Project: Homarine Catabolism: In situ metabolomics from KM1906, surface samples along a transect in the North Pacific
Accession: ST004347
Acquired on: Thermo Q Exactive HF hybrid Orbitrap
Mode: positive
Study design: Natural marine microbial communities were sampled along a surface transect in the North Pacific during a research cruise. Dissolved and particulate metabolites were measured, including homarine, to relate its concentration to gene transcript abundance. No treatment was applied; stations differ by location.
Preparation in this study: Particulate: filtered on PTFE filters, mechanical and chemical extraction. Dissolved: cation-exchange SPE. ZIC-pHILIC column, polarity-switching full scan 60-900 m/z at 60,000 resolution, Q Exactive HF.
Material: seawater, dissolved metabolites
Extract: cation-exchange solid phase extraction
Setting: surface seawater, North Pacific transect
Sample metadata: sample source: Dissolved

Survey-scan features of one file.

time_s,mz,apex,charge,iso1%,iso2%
279,136.112,1.5e4,-,-,-
279,226.211,1.5e4,-,-,-
280,96.056,5.5e4,-,-,-
280,120.056,4.8e4,-,-,-
280,69.045,4.8e4,-,-,-
280,123.056,4.0e4,-,-,-
280,110.072,3.4e4,-,-,-
280,278.903,2.9e4,-,-,-
280,111.067,2.7e4,-,-,-
280,70.041,2.5e4,-,-,-
280,97.051,2.2e4,-,-,-
280,382.130,2.2e4,-,-,-
280,153.091,2.1e4,-,-,-
280,126.078,1.7e4,-,-,-
280,150.092,1.5e4,-,-,-
280,271.166,1.5e4,-,-,-
280,140.011,1.5e4,-,-,-
280,73.040,1.4e4,-,-,-
281,187.999,2.1e4,-,-,-
281,156.991,1.9e4,-,-,-
281,316.188,1.7e4,-,-,-
281,191.128,1.5e4,-,-,-
281,334.311,1.4e4,-,-,-
281,82.066,1.4e4,-,-,-
282,71.050,2.0e4,-,-,-
282,128.144,1.8e4,-,-,-
282,105.070,1.7e4,-,-,-
283,163.050,2.1e4,-,-,-
283,138.092,1.7e4,-,-,-
284,60.058,2.3e4,-,-,-
284,140.082,1.5e4,-,-,-
284,188.128,1.4e4,-,-,-
285,273.976,2.2e4,-,-,-
285,168.946,1.9e4,-,-,-
285,125.096,1.7e4,-,-,-
285,264.160,1.7e4,-,-,-
285,401.888,1.7e4,-,-,-
286,230.065,1.8e4,-,-,-
286,239.128,1.6e4,-,-,-
286,65.027,1.4e4,-,-,-
287,318.301,1.8e4,-,-,-
287,117.139,1.6e4,-,-,-
288,113.071,1.6e4,-,-,-
289,273.254,1.8e4,-,-,-
289,218.937,1.8e4,-,-,-
289,132.121,1.5e4,-,-,-
290,227.311,1.8e4,-,-,-
290,482.406,1.5e4,-,-,-
291,334.311,1.6e4,-,-,-
291,133.064,1.4e4,-,-,-
293,115.087,1.9e4,-,-,-
293,251.223,1.6e4,-,-,-
295,141.047,5.6e4,-,-,-
295,136.062,4.8e4,-,-,-
295,136.076,1.7e4,-,-,-
295,275.278,1.4e4,-,-,-
296,194.998,1.8e4,-,-,-
296,142.004,1.7e4,-,-,-
296,356.280,1.6e4,-,-,-
297,355.935,1.8e4,-,-,-
297,148.040,1.6e4,-,-,-
297,432.239,1.4e4,-,-,-
298,492.324,6.2e4,-,-,-
298,450.184,1.7e4,-,-,-
298,172.884,1.4e4,-,-,-
298,160.097,1.4e4,-,-,-
298,424.364,1.4e4,-,-,-
298,243.207,2.5e4,-,-,-
298,180.102,2.3e4,-,-,-
298,183.169,1.6e4,-,-,-
298,209.154,1.4e4,-,-,-
298,126.092,1.4e4,-,-,-
298,197.154,1.4e4,-,-,-
299,193.095,1.9e4,-,-,-
299,288.113,1.8e4,-,-,-
299,112.112,1.6e4,-,-,-
299,82.066,1.4e4,-,-,-
300,226.211,1.5e4,-,-,-
301,127.075,1.7e4,-,-,-
302,277.922,5.1e4,-,-,-
302,521.359,4.2e4,-,-,-
302,456.884,2.5e4,-,-,-
302,215.164,1.9e4,-,-,-
302,552.871,1.6e4,-,-,-
302,109.065,1.5e4,-,-,-
302,150.128,1.4e4,-,-,-
302,187.108,1.4e4,-,-,-
303,98.985,4.7e4,-,-,-
303,312.230,3.2e4,-,-,-
303,123.941,2.4e4,-,-,-
303,338.057,2.0e4,-,-,-
303,261.144,1.6e4,-,-,-
304,154.119,4.2e4,-,-,-
304,114.067,2.7e4,-,-,-
304,288.254,1.5e4,-,-,-
305,192.945,7.0e4,-,-,-
305,161.096,5.8e4,-,-,-
305,131.043,5.0e4,-,-,-
305,216.020,3.9e4,-,-,-
305,334.311,2.4e4,-,-,-
